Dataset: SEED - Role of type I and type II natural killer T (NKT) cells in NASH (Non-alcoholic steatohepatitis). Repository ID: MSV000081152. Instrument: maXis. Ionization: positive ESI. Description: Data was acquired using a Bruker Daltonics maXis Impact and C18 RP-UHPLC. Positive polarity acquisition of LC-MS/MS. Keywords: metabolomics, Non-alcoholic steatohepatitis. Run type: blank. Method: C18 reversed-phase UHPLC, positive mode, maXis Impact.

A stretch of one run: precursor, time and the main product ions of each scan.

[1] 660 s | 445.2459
445.2481[100]
399.2348[14]
443.3427[11]
443.3018[9]
90.9767[8]
400.2437[6]
199.0760[6]
158.9667[5]
184.8891[5]
80.9478[5]
341.2011[4]
107.9674[4]

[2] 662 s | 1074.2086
309.2821[100]
1074.2089[89]
310.2863[21]
283.2662[16]
1072.0675[14]
226.9552[11]
1071.7324[11]
265.2551[9]
1072.2341[9]
177.1190[8]
986.6519[8]
1072.4004[8]
995.6741[8]
1017.0416[7]

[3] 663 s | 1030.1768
1030.1786[100]
309.2817[65]
310.2855[9]
226.9539[7]
133.0863[6]
1027.6847[6]
216.9264[5]
158.9655[4]
307.2699[4]
994.6603[4]
265.2544[3]
951.1313[3]
134.0899[3]
283.2681[3]

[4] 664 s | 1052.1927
1052.1891[100]
309.2827[72]
133.0882[9]
1048.7124[9]
310.2855[9]
177.1143[8]
973.1363[6]
1049.6982[6]
972.6340[6]
964.1416[6]
311.2889[5]
216.9200[5]
525.2969[5]
745.5165[5]

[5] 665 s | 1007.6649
1007.6624[100]
309.2830[56]
310.2854[21]
1005.1743[8]
133.0874[6]
283.2685[5]
216.9273[5]
307.2686[5]
1005.6556[5]
177.1151[5]
973.1489[4]
362.9320[4]
569.3176[4]
226.9522[4]

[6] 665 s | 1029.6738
1029.6768[100]
309.2820[66]
310.2847[18]
1027.6935[7]
133.0863[7]
951.1331[6]
950.6254[5]
978.6851[5]
525.2910[5]
995.1613[5]
226.9539[4]
1028.0353[4]
569.3157[4]
994.6586[4]

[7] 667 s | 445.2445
445.2478[100]
399.2374[31]
443.3331[17]
443.3080[12]
90.9774[9]
158.9670[7]
107.9672[6]
184.8912[6]
80.9509[6]
226.9545[5]

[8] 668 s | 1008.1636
1008.1619[100]
309.2828[53]
310.2882[13]
283.2656[7]
941.6320[7]
1005.6924[5]
226.9494[5]
265.2568[5]
307.2657[4]
1005.1881[4]
929.1152[4]
311.2990[3]
1006.1765[3]
569.3989[3]

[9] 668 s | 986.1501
986.1511[100]
309.2830[64]
310.2842[12]
984.6401[6]
283.2680[6]
983.6625[6]
226.9546[4]
525.2998[4]
984.1583[3]
89.0602[3]
133.0872[3]
975.1581[3]
481.2658[3]
950.6194[3]

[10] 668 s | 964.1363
964.1378[100]
309.2811[51]
960.6566[37]
960.1506[30]
961.1607[21]
961.6618[10]
310.2849[10]
283.2674[8]
226.9533[5]
962.1440[5]
420.8912[4]
613.4402[3]
177.1141[3]
525.2965[3]

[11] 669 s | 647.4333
647.4340[100]
87.0450[11]
216.9250[9]
226.9551[7]
158.9667[5]
644.4579[4]
90.9785[4]
80.9479[3]
203.1315[3]
645.3884[3]
243.9484[3]
341.2062[3]
218.9212[3]
475.2910[3]

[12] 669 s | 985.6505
985.6500[100]
309.2820[67]
310.2863[24]
133.0877[9]
983.6597[6]
311.2932[6]
216.9267[4]
283.2668[4]
982.1720[4]
525.2917[4]
307.2690[4]
481.2723[3]
281.2512[3]
981.6607[3]
